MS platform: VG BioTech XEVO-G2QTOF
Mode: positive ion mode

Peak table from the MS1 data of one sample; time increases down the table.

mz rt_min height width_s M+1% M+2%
129.055 2.78 1.2e2 19 - -
747.141 2.79 4.3e2 8 - -
537.164 2.79 2.4e2 11 - -
660.182 2.79 2.1e2 8 - -
481.211 2.79 1.5e2 4 - -
661.174 2.79 1.3e2 9 - -
514.102 2.79 1.2e2 9 - -
749.155 2.79 1.1e2 9 - -
325.094 2.81 3.8e2 8 - -
145.051 2.81 1.7e2 8 - -
493.136 2.81 1.3e2 8 - -
500.136 2.83 1.9e2 8 - -
763.132 2.83 1.4e2 7 - -
518.168 2.84 3.5e2 6 - -
1416.353 2.84 2.3e2 9 - -
723.162 2.84 2.3e2 11 - -
151.038 2.84 1.7e2 8 - -
1413.341 2.84 1.4e2 8 - -
382.068 2.84 1.3e2 13 - -
448.128 2.84 1.3e2 4 - -
1415.421 2.84 1.1e2 6 - -
689.168 2.86 3.3e2 14 - -
465.123 2.86 2.2e2 8 - -
513.108 2.86 1.9e2 12 - -
706.150 2.86 1.6e2 7 - -
485.104 2.86 1.3e2 12 - -
726.224 2.90 4.3e2 6 - -
1415.367 2.90 4.2e2 11 - -
693.223 2.90 3.4e2 7 - -
723.181 2.90 3.2e2 7 - -
735.666 2.90 2.4e2 10 - -
130.967 2.90 2.2e2 22 - -
724.197 2.90 2.1e2 12 - -
659.156 2.90 1.4e2 6 - -
177.055 2.91 3.7e2 6 - -
225.146 2.91 2.5e2 8 - -
295.107 2.91 1.5e2 14 - -
467.118 2.93 1.9e2 8 - -
448.100 2.93 1.1e2 9 - -
205.123 2.94 3.1e2 11 - -
487.119 2.94 2.3e2 6 - -
223.130 2.96 3.1e2 13 - -
288.142 2.96 2.4e2 4 - -
139.039 2.96 2.1e2 30 - -
337.089 2.97 3.8e2 7 - -
711.190 2.97 2.7e2 6 - -
535.156 2.97 1.9e2 13 - -
684.225 2.97 1.5e2 8 - -
127.075 2.97 1.5e2 8 - -
171.137 2.97 1.1e2 6 - -
353.079 2.98 3.3e2 8 - -
165.091 2.98 2.8e2 6 - -
157.046 2.98 2.2e2 4 - -
388.160 2.98 2.1e2 9 - -
341.061 2.98 1.9e2 5 - -
339.107 2.98 1.2e2 9 - -
594.271 2.99 3.9e2 11 - -
154.085 2.99 2.5e2 10 - -
531.111 2.99 1.8e2 8 - -
111.019 2.99 1.3e2 7 - -
147.043 3.03 3.9e2 6 - -
130.158 3.03 3.1e2 10 - -
493.212 3.03 2.5e2 5 - -
197.078 3.03 1.8e2 6 - -
207.066 3.04 3.5e2 9 - -
193.086 3.04 2.1e2 8 - -
675.199 3.04 1.7e2 4 - -
443.227 3.05 4.1e2 7 - -
404.199 3.05 1.8e2 6 - -
454.021 3.05 1.3e2 9 - -
179.071 3.05 1.2e2 17 - -
731.185 3.07 3.6e2 8 - -
913.698 3.07 3.4e2 3 - -
499.130 3.07 3.2e2 8 - -
141.957 3.07 2.4e2 10 - -
601.086 3.07 2.1e2 7 - -
735.663 3.07 1.1e2 4 - -
543.638 3.09 4.0e2 6 79 -
135.042 3.09 4.0e2 8 - -
551.125 3.09 3.3e2 7 70 -
179.032 3.09 3.2e2 7 - -
763.099 3.09 2.6e2 6 - -
270.004 3.09 2.0e2 7 - -
377.076 3.09 1.4e2 7 - -
763.114 3.10 3.4e2 5 - -
747.150 3.10 2.5e2 16 - -
153.091 3.10 2.5e2 5 - -
549.246 3.10 1.5e2 6 - -
246.041 3.10 1.3e2 9 - -
171.103 3.12 2.5e2 7 - -
461.235 3.12 1.5e2 9 - -
762.120 3.16 2.1e2 9 - -
595.251 3.16 1.6e2 8 - -
175.112 3.16 1.5e2 8 - -
165.092 3.16 1.5e2 11 - -
449.047 3.16 1.5e2 5 - -
488.122 3.16 1.4e2 7 - -
757.218 3.17 4.0e2 10 - -
179.035 3.18 2.8e2 5 - -
153.093 3.19 1.7e2 7 - -
191.146 3.19 1.7e2 12 - -
182.984 3.19 1.3e2 9 - -
443.214 3.20 3.1e2 5 - -
111.020 3.20 1.9e2 5 - -
549.241 3.20 1.7e2 4 - -
155.105 3.20 1.4e2 6 - -
238.057 3.20 1.2e2 6 - -
549.257 3.21 4.0e2 6 40 -
227.164 3.21 3.2e2 8 - -
479.120 3.21 3.1e2 3 - -
871.212 3.21 1.5e2 11 - -
474.182 3.22 3.5e2 7 - -
399.132 3.22 3.1e2 4 - -
177.051 3.22 2.9e2 8 - -
595.260 3.22 2.7e2 4 - -
393.047 3.22 2.2e2 2 - -
149.095 3.22 2.2e2 6 - -
685.252 3.22 1.7e2 3 - -
169.979 3.22 1.7e2 9 - -
451.215 3.22 1.1e2 3 - -
127.076 3.23 2.2e2 7 - -
335.120 3.23 1.1e2 7 - -
183.102 3.24 1.6e2 34 - -
123.078 3.24 1.6e2 5 - -
128.950 3.24 1.5e2 8 - -
535.151 3.25 3.3e2 6 - -
675.191 3.25 3.1e2 9 - -
707.193 3.25 2.8e2 6 - -
145.047 3.25 2.0e2 8 - -
137.097 3.25 1.3e2 9 - -
85.029 3.29 1.9e2 7 - -
710.249 3.29 1.6e2 7 - -
537.221 3.30 1.6e2 8 - -
871.229 3.31 3.2e2 16 - -
209.118 3.31 2.7e2 11 - -
548.174 3.31 2.5e2 7 - -
182.983 3.31 1.8e2 15 - -
169.122 3.31 1.7e2 31 - -
402.181 3.31 1.2e2 8 - -
133.063 3.33 4.3e2 5 - -
202.051 3.33 4.3e2 5 - -
387.133 3.33 2.9e2 5 - -
199.131 3.33 1.8e2 6 - -
501.143 3.33 1.4e2 7 - -
175.038 3.34 4.2e2 8 - -
697.162 3.34 3.8e2 7 - -
163.107 3.34 1.7e2 8 - -
133.102 3.34 1.5e2 8 - -
195.103 3.34 1.2e2 10 - -
130.048 3.34 1.2e2 18 - -
672.237 3.34 1.2e2 9 - -
426.083 3.34 1.1e2 7 - -
271.070 3.36 4.2e2 4 - -
157.076 3.36 2.9e2 9 - -
495.248 3.36 2.2e2 6 - -
169.976 3.36 1.6e2 6 - -
181.120 3.36 1.5e2 8 - -
151.111 3.38 2.1e2 7 - -
660.177 3.38 1.9e2 8 - -
181.124 3.38 1.9e2 13 - -
321.074 3.38 1.7e2 9 - -
109.102 3.38 1.6e2 22 - -
111.044 3.38 1.4e2 6 - -
373.124 3.38 1.4e2 10 - -
399.128 3.42 1.4e2 8 - -
227.156 3.46 2.1e2 12 - -
875.279 3.46 1.1e2 11 - -
389.214 3.48 4.0e2 5 - -
123.115 3.48 3.3e2 6 - -
121.099 3.48 3.1e2 10 - -
441.118 3.48 3.1e2 6 - -
608.262 3.48 2.0e2 7 - -
145.100 3.48 1.7e2 9 - -
549.252 3.50 2.6e2 8 - -
121.103 3.50 2.3e2 15 - -
153.090 3.50 1.2e2 12 - -
165.052 3.54 2.1e2 7 - -
125.095 3.54 1.7e2 13 - -
233.079 3.54 1.6e2 5 - -
465.188 3.54 1.6e2 7 - -
185.116 3.54 1.2e2 13 - -
519.195 3.55 2.2e2 9 - -
133.104 3.55 1.6e2 7 - -
998.343 3.57 2.1e2 3 61 -
169.975 3.57 1.5e2 5 - -
605.216 3.57 1.4e2 4 - -
141.960 3.57 1.4e2 20 - -
709.199 3.58 2.7e2 10 - -
465.110 3.58 1.9e2 4 - -
130.966 3.58 1.8e2 22 - -
186.954 3.59 2.5e2 4 - -
674.256 3.59 1.2e2 4 - -
418.160 3.60 2.7e2 2 - -
606.273 3.60 2.2e2 5 - -
788.341 3.60 2.2e2 4 - -
145.050 3.60 1.7e2 7 - -
153.126 3.60 1.4e2 20 - -
467.190 3.60 1.2e2 5 - -
465.173 3.60 1.2e2 4 - -
798.284 3.60 1.1e2 3 - -
504.263 3.61 3.9e2 4 - -
235.096 3.61 3.9e2 3 - -
803.212 3.61 3.7e2 4 - -
383.151 3.61 2.8e2 2 - -
525.176 3.61 2.3e2 4 - -
387.193 3.61 2.2e2 4 - -
227.168 3.61 1.7e2 3 - -
432.253 3.61 1.5e2 3 - -
371.200 3.61 1.3e2 3 - -
499.189 3.61 1.1e2 3 - -
330.110 3.62 2.4e2 5 - -
496.246 3.62 1.8e2 5 46 -
201.152 3.62 1.5e2 6 - -
133.100 3.63 2.7e2 6 - -
342.133 3.63 2.1e2 3 - -
195.100 3.63 1.7e2 6 - -
490.172 3.63 1.4e2 4 - -
450.273 3.63 1.4e2 2 - -
499.147 3.63 1.2e2 6 - -
667.214 3.64 4.0e2 3 - -
409.125 3.64 3.4e2 5 - -
290.080 3.64 2.8e2 4 - -
182.984 3.64 1.9e2 7 - -
173.135 3.64 1.8e2 3 - -
112.018 3.64 1.4e2 10 - -
223.133 3.64 3.4e2 9 - -
667.237 3.64 3.2e2 6 - -
212.118 3.65 3.6e2 4 - -
181.088 3.65 1.8e2 5 - -
157.049 3.65 1.4e2 4 - -
451.127 3.65 2.9e2 4 - -
637.253 3.65 2.2e2 7 - -
709.188 3.65 2.1e2 7 - -
393.076 3.68 4.3e2 8 - -
110.020 3.68 3.4e2 21 - -
181.084 3.68 2.8e2 11 - -
648.208 3.68 2.7e2 7 - -
638.266 3.68 2.1e2 5 - -
171.021 3.68 1.8e2 5 - -
462.231 3.68 1.6e2 4 - -
208.070 3.68 1.5e2 4 - -
427.169 3.68 1.4e2 4 - -
449.106 3.69 3.7e2 5 - -
463.091 3.69 3.5e2 5 - -
625.179 3.69 2.3e2 3 - -
353.089 3.69 2.1e2 6 - -
293.106 3.69 2.0e2 15 - -
181.120 3.69 1.9e2 4 - -
392.093 3.69 1.7e2 6 - -
473.224 3.70 2.1e2 4 - -
128.951 3.70 2.0e2 14 - -
154.990 3.70 1.6e2 4 - -
540.192 3.70 1.6e2 5 - -
627.156 3.71 2.7e2 4 - -
169.126 3.72 1.7e2 7 - -
195.139 3.73 2.4e2 4 - -
357.146 3.73 2.2e2 7 - -
636.242 3.73 1.6e2 10 - -
515.247 3.73 1.4e2 4 - -
127.039 3.73 1.4e2 27 - -
501.201 3.73 1.2e2 11 - -
355.109 3.74 2.9e2 18 - -
169.977 3.74 2.4e2 16 - -
689.254 3.74 2.2e2 4 - -
689.232 3.74 2.0e2 9 - -
705.209 3.74 1.9e2 5 - -
211.135 3.76 2.7e2 7 - -
518.139 3.76 2.0e2 6 - -
401.159 3.77 3.9e2 7 - -
107.086 3.77 3.7e2 5 - -
209.117 3.77 1.6e2 5 - -
177.058 3.79 2.9e2 12 - -
163.111 3.79 2.2e2 11 - -
149.095 3.79 1.9e2 8 - -
161.131 3.79 1.8e2 12 - -
680.222 3.82 2.3e2 8 - -
135.118 3.84 2.0e2 14 - -
630.183 3.84 1.3e2 8 - -
666.212 3.84 1.2e2 11 - -
620.248 3.86 3.7e2 5 - -
1181.470 3.86 1.8e2 7 - -
826.304 3.86 1.3e2 10 - -
190.134 3.86 1.2e2 9 - -
301.625 3.88 2.3e2 4 - -
1181.435 3.88 1.9e2 8 - -
709.203 3.88 1.8e2 10 - -
604.263 3.88 1.6e2 9 - -
688.279 3.91 2.3e2 5 - -
890.289 3.95 1.9e2 6 - -
571.238 3.96 2.1e2 5 - -
579.194 3.96 1.4e2 9 - -
112.018 3.96 1.2e2 13 - -
185.153 3.96 1.1e2 9 - -
173.133 3.98 3.4e2 9 - -
130.966 3.98 2.5e2 18 - -
321.139 3.98 1.6e2 6 - -
889.273 3.99 3.9e2 6 - -
627.166 3.99 3.7e2 12 - -
389.214 3.99 3.6e2 4 - -
186.954 3.99 3.0e2 6 - -
627.190 3.99 1.9e2 12 - -
572.215 4.00 3.7e2 6 - -
330.134 4.00 2.5e2 4 - -
369.116 4.00 2.5e2 9 - -
627.178 4.00 2.4e2 11 46 -
139.112 4.00 1.8e2 6 - -
463.160 4.00 1.5e2 3 - -
549.236 4.00 1.4e2 9 - -
322.150 4.00 1.3e2 12 - -
348.200 4.02 2.2e2 5 - -
343.077 4.02 1.8e2 8 - -
128.951 4.02 1.7e2 7 - -
163.148 4.02 1.7e2 6 - -
652.243 4.03 3.3e2 4 - -
549.264 4.03 1.2e2 15 - -
102.033 4.03 1.1e2 8 - -
686.244 4.04 2.7e2 11 - -
434.271 4.08 2.2e2 5 - -
135.116 4.09 3.2e2 4 - -
223.132 4.09 3.2e2 7 - -
109.101 4.09 1.5e2 11 - -
573.224 4.11 2.9e2 7 - -
580.334 4.11 2.8e2 4 - -
182.985 4.11 2.2e2 24 - -
119.085 4.11 1.1e2 16 - -
192.152 4.13 2.9e2 10 - -
173.129 4.13 1.3e2 10 - -
314.130 4.15 1.5e2 10 - -
205.116 4.16 2.3e2 8 - -
723.291 4.17 4.0e2 8 - -
476.180 4.17 2.9e2 8 - -
169.978 4.17 1.8e2 6 - -
147.116 4.17 1.8e2 8 - -
128.948 4.17 1.4e2 11 - -
595.163 4.20 4.1e2 5 - -
111.020 4.20 3.8e2 8 - -
576.254 4.20 3.0e2 6 - -
205.125 4.20 2.9e2 7 - -
503.235 4.20 2.5e2 9 - -
221.152 4.20 1.9e2 4 - -
177.054 4.20 1.7e2 10 - -
834.277 4.21 3.4e2 4 - -
401.160 4.21 1.6e2 7 - -
693.271 4.21 1.3e2 4 - -
233.118 4.22 2.2e2 5 - -
251.164 4.22 2.2e2 11 - -
186.957 4.22 1.8e2 10 - -
251.188 4.22 1.5e2 6 - -
630.202 4.24 3.1e2 4 - -
557.233 4.24 2.4e2 10 - -
501.202 4.24 2.3e2 7 - -
181.125 4.24 1.6e2 7 - -
707.244 4.25 3.0e2 7 - -
705.226 4.25 2.4e2 8 - -
153.126 4.25 1.4e2 20 - -
225.145 4.26 3.7e2 10 - -
247.106 4.26 3.5e2 7 - -
339.112 4.26 3.1e2 9 - -
109.101 4.26 2.0e2 6 - -
154.991 4.26 1.2e2 12 - -
627.191 4.28 3.0e2 9 - -
632.226 4.28 1.2e2 8 - -
373.221 4.30 3.0e2 7 - -
165.128 4.30 2.1e2 7 - -
557.215 4.30 1.7e2 11 - -
840.328 4.30 1.3e2 13 - -
419.167 4.30 1.3e2 11 - -
652.236 4.33 3.6e2 7 - -
723.272 4.33 2.2e2 9 - -
529.208 4.33 2.1e2 5 - -
705.239 4.33 2.1e2 17 - -
251.129 4.33 1.8e2 13 - -
205.084 4.35 3.1e2 6 - -
817.202 4.35 3.0e2 5 - -
237.152 4.35 1.1e2 9 - -
581.212 4.37 4.2e2 5 - -
135.080 4.37 3.1e2 7 - -
145.051 4.37 1.3e2 11 - -
337.127 4.37 1.1e2 6 - -
661.262 4.38 1.3e2 8 - -
158.003 4.38 1.1e2 8 - -
303.046 4.40 3.6e2 6 - -
369.117 4.40 2.9e2 17 - -
173.137 4.40 2.7e2 9 - -
110.018 4.40 1.8e2 8 - -
165.093 4.40 1.4e2 16 - -
173.152 4.40 1.3e2 4 - -
723.292 4.41 3.7e2 6 - -
834.262 4.41 3.7e2 5 - -
109.102 4.42 2.9e2 5 - -
662.232 4.42 1.9e2 7 - -
835.286 4.42 1.8e2 7 - -
125.096 4.42 1.5e2 8 - -
177.057 4.42 1.5e2 11 - -
171.992 4.42 1.3e2 5 - -
181.083 4.46 2.4e2 7 - -
163.034 4.46 1.7e2 9 - -
689.244 4.48 2.5e2 6 - -
314.136 4.48 1.2e2 6 - -
678.240 4.49 3.4e2 5 - -
